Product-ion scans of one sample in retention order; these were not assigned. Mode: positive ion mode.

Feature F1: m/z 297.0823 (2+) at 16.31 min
[73.0467(2), 91.0572(3), 225.0420(2), 265.0189(2), 266.9984(4), 281.0502(11), 283.0299(21), 299.0611(100)]

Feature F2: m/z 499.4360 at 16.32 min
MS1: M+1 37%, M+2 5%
[68.0717(2), 91.9984(3), 118.9745(1), 137.0085(3), 153.0034(19), 155.0188(18), 171.0136(100), 206.8351(2), 214.8869(2), 223.1183(5), 229.0744(2), 239.1118(16), 260.0038(2), 274.0141(2), 391.3047(9), 475.3994(8)]

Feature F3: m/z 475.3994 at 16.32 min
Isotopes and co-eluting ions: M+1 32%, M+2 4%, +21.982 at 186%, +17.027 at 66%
[56.9197(24), 64.9773(51), 77.9046(27), 88.9738(29), 106.8722(32), 163.8764(34), 171.0134(100), 333.8674(31), 355.1188(34)]

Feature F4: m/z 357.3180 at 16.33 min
[61.0104(7), 74.9792(2), 75.0262(4), 77.0052(18), 79.0209(6), 88.8859(2), 93.0365(3), 95.0157(100), 105.0364(7), 117.0729(2), 123.0415(2), 131.0890(3), 191.0121(3), 209.0773(3), 296.2928(2), 355.2229(2)]

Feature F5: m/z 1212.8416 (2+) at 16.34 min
[167.0553(11), 223.0630(13), 225.0424(22), 239.0938(14), 268.9767(15), 281.0522(10), 285.0087(87), 286.0099(14), 287.0057(9), 299.0611(83), 300.0616(20), 355.0689(100), 356.0703(28), 357.0666(9), 359.0276(93), 360.0284(31), 361.0267(13), 429.0879(20)]

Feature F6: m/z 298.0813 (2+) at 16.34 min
[73.0467(2), 91.0571(2), 226.0426(3), 266.0202(2), 267.9981(2), 282.0511(11), 283.0300(1), 284.0304(19), 300.0615(100)]

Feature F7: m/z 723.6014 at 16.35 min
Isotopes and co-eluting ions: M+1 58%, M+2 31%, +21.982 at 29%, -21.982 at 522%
[50.6410(7), 51.8727(8), 58.3030(7), 67.5018(8), 68.2239(9), 77.5525(8), 96.2729(9), 120.6560(8), 214.5113(9), 214.6669(9), 273.1106(8), 311.3220(10), 723.6000(100)]

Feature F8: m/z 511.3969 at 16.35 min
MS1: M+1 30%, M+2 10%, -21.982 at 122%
[51.6818(64), 61.5632(65), 61.6338(77), 473.8338(92), 511.3935(100)]

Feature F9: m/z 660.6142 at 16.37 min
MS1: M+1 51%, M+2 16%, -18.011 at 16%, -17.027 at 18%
[53.9053(3), 66.9591(3), 153.0031(17), 155.0184(22), 171.0136(100), 391.3051(36), 407.2959(6), 534.3267(4), 643.5909(21)]

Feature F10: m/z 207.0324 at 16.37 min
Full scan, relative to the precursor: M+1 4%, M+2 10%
[60.0556(100), 64.9773(27), 109.1018(34), 120.0336(31), 207.0312(64)]

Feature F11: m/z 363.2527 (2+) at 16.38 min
[50.4432(1), 53.9084(1), 57.0700(96), 62.2410(1), 63.5525(1), 74.9261(1), 81.1747(2), 82.9504(1), 87.9339(2), 92.1380(2), 99.1166(3), 104.9920(3), 149.0231(100), 167.0338(2), 210.6676(2), 260.2866(2), 358.1779(2)]

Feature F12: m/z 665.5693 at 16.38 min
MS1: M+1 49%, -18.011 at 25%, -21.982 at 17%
[50.9349(14), 88.9841(15), 100.1119(67), 173.0113(18), 344.3729(17), 364.3562(27), 381.3819(100), 383.3969(80), 384.3253(25), 559.0482(19), 647.6425(66), 665.5621(50)]

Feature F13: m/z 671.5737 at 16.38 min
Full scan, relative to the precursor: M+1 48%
[91.9913(71), 243.0907(44), 303.2271(54), 384.8326(69), 400.8918(54), 411.1449(48), 572.8338(53), 671.5768(100)]

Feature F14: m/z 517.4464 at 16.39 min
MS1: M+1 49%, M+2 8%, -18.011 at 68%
[53.9145(56), 103.0949(70), 116.1451(71), 272.7277(92), 272.7623(100)]

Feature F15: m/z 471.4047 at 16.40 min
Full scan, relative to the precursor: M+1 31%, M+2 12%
[102.0775(5), 128.1115(5), 151.0239(12), 153.0394(54), 155.0201(6), 167.0187(53), 169.0344(100), 169.9876(5), 171.0141(13), 185.0296(95), 223.9148(6), 237.1332(48), 253.1279(8), 338.7559(5), 376.9919(6), 405.3206(31), 466.9382(7)]

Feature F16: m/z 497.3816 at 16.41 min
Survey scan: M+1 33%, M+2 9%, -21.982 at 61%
[66.0713(35), 80.0851(40), 100.0398(38), 130.0668(43), 136.9545(41), 201.0861(38), 214.8911(42), 245.0914(44), 356.8981(51), 389.9363(42), 497.3777(100)]

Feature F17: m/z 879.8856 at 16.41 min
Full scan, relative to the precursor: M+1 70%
[71.0849(42), 76.1017(46), 283.1125(62), 297.1832(59), 539.8593(60), 580.6005(100), 594.5720(80)]

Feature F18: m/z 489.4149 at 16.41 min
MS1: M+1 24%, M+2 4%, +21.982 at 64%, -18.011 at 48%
[59.9737(46), 88.9751(49), 91.9986(100), 92.0610(52), 102.8906(55), 140.9777(50), 272.8361(54), 272.9687(48), 273.9153(58)]

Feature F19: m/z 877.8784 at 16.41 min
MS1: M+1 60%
[83.0854(54), 89.0993(46), 91.9909(100), 100.1016(42), 424.1091(61), 578.5931(93), 592.5713(85)]

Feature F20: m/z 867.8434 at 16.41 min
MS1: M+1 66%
[65.9476(43), 71.0853(48), 75.9493(52), 95.0852(81), 203.2038(56), 568.5534(78), 580.5316(68), 594.5721(100), 686.6618(61), 819.5615(77)]

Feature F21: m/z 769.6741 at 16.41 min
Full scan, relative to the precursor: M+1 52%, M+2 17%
[89.1045(15), 92.0887(19), 121.0962(17), 197.0112(23), 198.9911(19), 213.0064(24), 214.9854(51), 229.0011(100), 232.9963(21), 234.8571(16), 247.0116(25), 345.9033(16), 353.3295(17), 415.2878(17), 435.9238(20), 460.8417(17), 562.2850(21), 616.7227(19)]

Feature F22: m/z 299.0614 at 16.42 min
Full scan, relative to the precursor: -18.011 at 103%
[63.0782(5), 73.0470(6), 91.0571(13), 135.0033(8), 227.0404(12), 268.9953(18), 283.0480(50), 285.0273(100), 299.0609(23)]

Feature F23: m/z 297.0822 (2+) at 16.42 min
[73.0467(2), 91.0572(3), 225.0424(2), 265.0183(2), 266.9987(3), 281.0502(11), 283.0298(19), 299.0610(100)]

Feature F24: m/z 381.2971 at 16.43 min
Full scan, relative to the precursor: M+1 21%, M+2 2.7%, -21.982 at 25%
[52.0830(20), 57.0728(23), 229.0022(28), 309.8344(28), 365.1787(25), 381.2969(100)]

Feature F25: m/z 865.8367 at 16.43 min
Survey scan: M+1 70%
[71.0853(51), 83.0855(46), 95.0858(56), 97.1011(48), 109.1008(52), 187.0425(53), 213.0329(49), 237.8572(45), 566.5525(79), 580.5255(76), 592.5658(100)]

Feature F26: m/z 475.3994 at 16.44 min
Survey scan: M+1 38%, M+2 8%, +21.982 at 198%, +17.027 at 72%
[64.9774(36), 69.9016(20), 78.0432(20), 91.9980(60), 160.9100(22), 171.0138(100), 171.1721(24), 181.1829(25), 275.9964(23), 357.1468(35), 363.1751(28)]

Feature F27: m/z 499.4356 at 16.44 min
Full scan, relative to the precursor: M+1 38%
[137.0083(3), 153.0031(19), 155.0187(23), 171.0136(100), 221.1014(3), 223.1177(6), 239.1125(17), 259.0039(2), 300.7118(2), 315.0223(2), 340.9319(2), 355.2253(2), 391.3045(10), 475.3935(9)]

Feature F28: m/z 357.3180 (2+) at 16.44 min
[61.0104(6), 75.0259(4), 77.0051(17), 79.0206(5), 93.0366(6), 95.0158(100), 103.2185(3), 105.0363(6), 113.0260(4), 115.2344(3), 123.0420(3), 129.6255(3), 131.0886(5), 142.2039(2), 181.2389(3), 202.6668(3), 209.0787(3), 254.7671(3)]

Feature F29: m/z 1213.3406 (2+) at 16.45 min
[167.0551(16), 223.0630(9), 225.0421(29), 239.0942(9), 268.9778(13), 285.0090(76), 286.0090(23), 287.0062(11), 299.0608(78), 300.0620(23), 301.0587(14), 355.0692(94), 356.0689(36), 357.0654(18), 359.0276(100), 360.0293(37), 361.0258(16), 429.0880(13)]

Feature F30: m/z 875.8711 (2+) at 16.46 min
[61.8799(54), 64.5554(59), 77.6710(59), 96.2456(54), 97.8238(51), 110.3252(59), 111.0885(54), 204.1391(76), 576.5807(88), 592.5626(100), 712.0876(84)]

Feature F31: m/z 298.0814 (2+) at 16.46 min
[73.0467(2), 91.0570(2), 226.0431(2), 267.9981(3), 282.0497(9), 283.0290(1), 284.0303(17), 300.0614(100)]

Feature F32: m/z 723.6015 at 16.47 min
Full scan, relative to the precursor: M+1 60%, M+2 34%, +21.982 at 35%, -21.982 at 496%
[89.0805(11), 93.0356(11), 158.9222(10), 169.7982(10), 190.9032(10), 264.2860(10), 356.3456(13), 361.2919(12), 723.6011(100)]

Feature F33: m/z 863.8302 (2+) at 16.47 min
[64.0925(47), 69.0694(47), 71.0853(78), 89.1906(48), 120.9348(58), 144.3910(58), 153.9636(61), 222.6125(65), 224.5426(52), 286.9564(58), 485.2614(75), 564.5463(100), 590.5619(99), 830.9676(69), 878.8240(73)]

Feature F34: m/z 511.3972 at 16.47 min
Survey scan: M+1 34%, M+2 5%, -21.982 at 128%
[104.9171(82), 162.0929(78), 272.7592(85), 454.7312(100), 488.6696(92), 511.3922(94)]

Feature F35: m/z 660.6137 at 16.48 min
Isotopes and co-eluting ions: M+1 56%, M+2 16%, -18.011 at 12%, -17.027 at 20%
[92.1247(3), 130.9651(3), 137.0081(3), 153.0033(21), 155.0186(20), 171.0137(100), 251.9792(3), 315.9006(3), 338.9893(3), 367.3248(3), 391.3038(26), 407.3030(5), 643.5856(24)]

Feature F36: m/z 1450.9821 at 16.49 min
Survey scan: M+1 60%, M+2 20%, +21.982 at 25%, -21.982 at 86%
[109.1013(8), 176.9913(7), 237.0707(8), 256.9575(11), 274.9687(100), 385.0370(9), 501.7815(7), 520.9214(9), 575.5070(34), 576.5044(24), 601.5131(29), 602.5198(22), 626.4988(9), 669.8939(8), 674.0031(9), 950.4345(10), 953.7596(9), 1087.8907(9)]

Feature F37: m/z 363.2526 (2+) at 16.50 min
[57.0700(86), 68.7977(2), 91.9978(3), 99.1164(3), 104.9917(2), 111.7778(2), 120.3051(1), 149.0231(100), 179.8733(2), 255.9058(2), 373.3614(2), 382.1251(2)]

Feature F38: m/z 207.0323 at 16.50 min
[60.0556(100), 123.1169(45), 165.0907(53), 189.1639(32), 192.9810(34), 207.0327(68)]

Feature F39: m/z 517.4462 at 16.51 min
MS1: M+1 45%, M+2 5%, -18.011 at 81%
[58.4340(74), 61.5556(64), 65.7296(64), 72.1929(70), 125.3790(68), 131.8201(86), 272.4785(83), 471.9514(100)]

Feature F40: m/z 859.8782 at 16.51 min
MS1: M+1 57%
[72.0077(50), 116.1238(58), 184.0728(100), 218.9933(64), 319.2319(59)]

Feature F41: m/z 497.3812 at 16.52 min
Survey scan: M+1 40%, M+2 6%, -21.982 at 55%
[50.9875(25), 92.8849(27), 121.0597(28), 483.5280(35), 497.3784(100)]

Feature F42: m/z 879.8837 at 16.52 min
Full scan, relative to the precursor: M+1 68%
[70.0774(62), 85.0832(68), 172.1211(60), 276.0982(76), 347.1890(60), 347.2303(79), 359.6695(62), 580.6006(100), 594.5728(83), 606.6186(94), 828.0795(83)]

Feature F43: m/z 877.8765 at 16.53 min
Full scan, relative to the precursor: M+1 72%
[91.9921(47), 97.1011(42), 179.0304(38), 232.9972(38), 272.2886(42), 283.3550(38), 355.8392(45), 590.5670(48), 592.5679(100), 603.6019(54), 717.0188(46)]

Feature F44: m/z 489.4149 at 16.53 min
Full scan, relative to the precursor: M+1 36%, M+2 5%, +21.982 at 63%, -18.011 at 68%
[60.4383(57), 66.0181(58), 77.4878(62), 143.7827(75), 354.9345(100), 444.4401(76)]

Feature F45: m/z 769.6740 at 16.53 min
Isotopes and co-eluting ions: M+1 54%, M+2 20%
[104.0168(16), 198.9909(19), 213.0063(26), 214.9856(39), 229.0009(100), 247.0111(23), 769.6687(37)]

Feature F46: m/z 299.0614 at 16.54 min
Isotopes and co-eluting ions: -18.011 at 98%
[62.9817(7), 69.0696(5), 73.0465(10), 91.0572(9), 135.0024(9), 227.0399(8), 267.0179(9), 268.9962(15), 283.0481(45), 285.0269(100), 299.0626(27)]

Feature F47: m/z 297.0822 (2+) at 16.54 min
[73.0466(2), 91.0572(3), 225.0423(2), 265.0189(2), 266.9980(3), 281.0502(10), 283.0297(19), 299.0610(100)]

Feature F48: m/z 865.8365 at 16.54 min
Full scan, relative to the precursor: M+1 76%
[69.0698(74), 71.0853(53), 83.0855(74), 91.9989(58), 95.0854(100), 566.5500(98), 580.5165(90), 592.5646(95)]

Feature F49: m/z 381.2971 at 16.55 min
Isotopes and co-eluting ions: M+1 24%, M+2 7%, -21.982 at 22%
[67.9643(15), 144.1765(18), 214.8789(21), 300.2895(20), 381.2930(100)]

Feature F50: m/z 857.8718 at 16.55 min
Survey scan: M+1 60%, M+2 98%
[59.9534(54), 79.0671(54), 102.0685(59), 129.0361(64), 184.0744(100), 184.9193(60), 248.7291(73), 272.0341(74), 572.5671(93)]

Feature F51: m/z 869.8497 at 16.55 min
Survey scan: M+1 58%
[67.0542(66), 95.0855(83), 157.9414(64), 173.1131(72), 411.8239(100), 556.3448(82), 636.5303(85)]

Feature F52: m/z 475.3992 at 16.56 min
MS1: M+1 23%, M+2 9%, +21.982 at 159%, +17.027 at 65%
[64.9774(38), 66.0800(41), 171.0138(100), 296.8490(41)]

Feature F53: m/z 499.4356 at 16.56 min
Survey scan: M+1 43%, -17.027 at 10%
[57.8919(2), 88.9759(2), 137.0087(4), 153.0033(19), 155.0187(18), 166.0903(2), 171.0136(100), 221.1021(2), 223.1173(5), 239.1127(12), 391.3033(9), 475.3975(9)]

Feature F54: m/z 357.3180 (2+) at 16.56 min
[61.0104(5), 75.0260(5), 77.0051(15), 79.0207(4), 93.0366(4), 95.0157(100), 105.0365(7), 113.0262(4), 117.0725(4), 123.0416(3), 131.0884(3), 152.2830(3), 179.4918(3), 199.0303(3), 209.0773(5), 211.3972(3), 296.2934(3), 321.7337(3)]

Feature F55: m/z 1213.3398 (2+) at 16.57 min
[167.0550(14), 223.0634(11), 225.0424(33), 239.0948(13), 268.9771(12), 285.0088(83), 286.0096(20), 287.0081(15), 299.0608(82), 300.0606(27), 301.0586(10), 355.0693(99), 356.0699(33), 357.0682(21), 359.0274(100), 360.0276(38), 361.0271(19), 429.0884(13)]

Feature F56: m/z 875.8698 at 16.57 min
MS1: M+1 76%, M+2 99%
[96.9764(72), 101.1139(63), 120.9015(74), 159.9788(70), 215.7843(91), 428.3517(84), 499.8658(89), 504.8962(88), 588.5532(94), 722.1664(100)]

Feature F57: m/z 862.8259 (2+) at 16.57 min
[61.0831(96), 67.0541(91), 69.4824(78), 83.0853(83), 115.9659(81), 121.0996(89), 124.7754(88), 140.0067(80), 173.9370(94), 183.6894(83), 215.5040(80), 272.7163(85), 277.6698(78), 310.4687(82), 355.1825(95), 420.2666(92), 505.4824(96), 554.2293(100)]

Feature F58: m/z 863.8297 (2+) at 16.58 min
[60.1002(43), 60.2813(60), 68.4751(46), 70.3142(44), 71.0856(68), 72.4436(43), 81.0698(53), 95.0852(86), 97.3363(45), 119.4435(56), 130.3019(49), 347.6043(56), 376.9246(58), 564.5483(100), 697.3979(60)]

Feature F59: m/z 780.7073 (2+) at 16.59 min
[57.0700(48), 67.0542(25), 81.0698(67), 83.0852(40), 85.1009(36), 95.0854(71), 97.1007(28), 104.1066(41), 109.1005(37), 214.9521(27), 231.5410(26), 333.0742(27), 355.2159(31), 444.2024(25), 448.9115(26), 509.4536(100), 521.4533(32), 535.4712(33)]

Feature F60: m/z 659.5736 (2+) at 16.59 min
[50.3920(45), 77.6236(55), 91.0483(55), 97.3891(53), 103.3716(50), 146.9450(59), 291.2280(100), 639.8306(63), 659.5710(64)]

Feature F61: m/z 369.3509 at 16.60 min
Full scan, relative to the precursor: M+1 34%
[81.0698(28), 83.0853(21), 95.0853(38), 109.1010(45), 119.0851(16), 121.1010(17), 123.1165(21), 133.1010(15), 135.1165(41), 147.1166(59), 149.1324(26), 161.1321(55), 175.1476(23), 189.1635(14), 215.1790(21), 243.2104(15), 324.3252(40), 369.3486(100)]

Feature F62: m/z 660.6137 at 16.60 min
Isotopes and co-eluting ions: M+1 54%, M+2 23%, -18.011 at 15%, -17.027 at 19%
[60.9116(2), 76.9270(3), 153.0032(16), 155.0188(20), 171.0137(100), 264.2679(14), 292.3002(4), 391.3046(27), 404.9799(4), 452.2216(3), 643.5831(18)]

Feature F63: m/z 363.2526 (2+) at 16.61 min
[57.0700(92), 78.7824(2), 86.1526(2), 91.9983(3), 92.9561(2), 99.1165(3), 100.7286(1), 104.9924(3), 109.0530(2), 127.9240(2), 149.0230(100), 167.0340(2), 209.6555(2), 282.9556(2)]

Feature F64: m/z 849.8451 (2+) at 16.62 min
[69.0697(66), 81.0697(91), 81.9241(61), 83.0854(96), 87.9314(59), 89.4824(73), 101.7631(89), 120.8049(71), 121.3374(74), 200.3833(85), 356.3218(79), 550.5623(96), 592.5723(75), 618.3680(100)]

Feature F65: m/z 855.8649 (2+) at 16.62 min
[60.0798(56), 64.6020(60), 68.1400(60), 71.0853(79), 73.1359(56), 88.8932(52), 95.0853(100), 134.8960(54), 160.5150(61), 185.8650(55), 214.2319(60), 251.5401(57), 291.1519(56), 291.5444(62), 324.1963(63), 427.8960(66), 560.2249(65), 574.5757(85)]

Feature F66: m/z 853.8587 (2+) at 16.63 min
[71.0854(48), 81.0697(29), 83.0854(41), 91.9911(40), 94.4427(23), 95.0855(53), 96.0881(22), 97.1010(26), 109.1008(32), 123.1169(23), 181.0820(22), 272.7307(21), 312.8509(23), 484.6981(27), 554.5123(47), 580.5298(100), 758.9668(28), 837.4271(25)]

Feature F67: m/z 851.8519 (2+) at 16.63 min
[69.0698(65), 71.0854(51), 81.0696(53), 83.0851(35), 91.9915(74), 95.0850(42), 139.4809(35), 142.0305(34), 174.0873(35), 177.5175(35), 185.9984(36), 212.1006(35), 478.7420(36), 505.5675(40), 551.5031(51), 552.5038(66), 578.5216(100), 813.9208(46)]

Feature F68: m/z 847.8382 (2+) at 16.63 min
[60.0799(79), 68.1193(59), 68.1488(69), 89.6139(66), 97.5452(55), 108.9441(66), 171.8146(74), 183.5491(69), 248.2996(62), 269.8177(63), 326.7516(66), 354.1949(64), 474.7414(74), 483.4125(66), 548.5578(100), 562.5258(73), 564.5375(68), 673.2761(93)]

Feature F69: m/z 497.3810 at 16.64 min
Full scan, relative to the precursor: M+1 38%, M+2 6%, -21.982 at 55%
[128.1154(29), 143.9172(38), 250.0593(41), 352.7267(33), 483.5330(37), 497.3789(100)]

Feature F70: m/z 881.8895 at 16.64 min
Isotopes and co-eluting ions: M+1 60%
[91.9915(100), 272.1571(64), 401.0267(68), 453.7571(71)]

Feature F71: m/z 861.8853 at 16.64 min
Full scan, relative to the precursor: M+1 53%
[74.0954(55), 75.0988(75), 95.0854(100), 102.1088(72), 171.0901(67), 343.9039(70), 574.5661(75), 606.6165(94), 731.9224(78)]

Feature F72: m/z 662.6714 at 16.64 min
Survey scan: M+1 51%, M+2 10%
[103.8597(3), 109.0915(3), 119.0780(3), 136.0609(3), 153.0030(5), 171.0138(9), 172.0141(4), 173.0109(4), 253.2718(6), 265.2699(6), 266.2748(100), 284.2843(18), 294.3077(23), 313.1107(4), 393.3001(4), 429.6932(4), 452.9680(4), 645.5814(5)]

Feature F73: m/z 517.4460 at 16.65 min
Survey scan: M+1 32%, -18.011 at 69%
[50.0792(65), 61.0128(68), 67.9254(91), 79.0993(92), 106.0985(87), 121.1418(87), 479.9265(100)]

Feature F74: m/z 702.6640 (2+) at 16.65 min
[81.4447(9), 103.0031(9), 105.0699(31), 109.3222(11), 117.0696(16), 131.0852(31), 145.1023(12), 170.2036(9), 178.0564(9), 183.6808(9), 356.3011(15), 384.3263(66), 385.3281(90), 401.3519(33), 402.3536(56), 520.2024(10), 666.5952(20), 702.6649(100)]

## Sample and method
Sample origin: Homo sapiens
MS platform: Thermo Q Exactive Orbitrap
Method: reversed phase C18, positive mode
Time: 24 hours
Material: lung cancer cells
Strain: A549
Treatment: 13C3 serine tracer
Genotype: wild type
Data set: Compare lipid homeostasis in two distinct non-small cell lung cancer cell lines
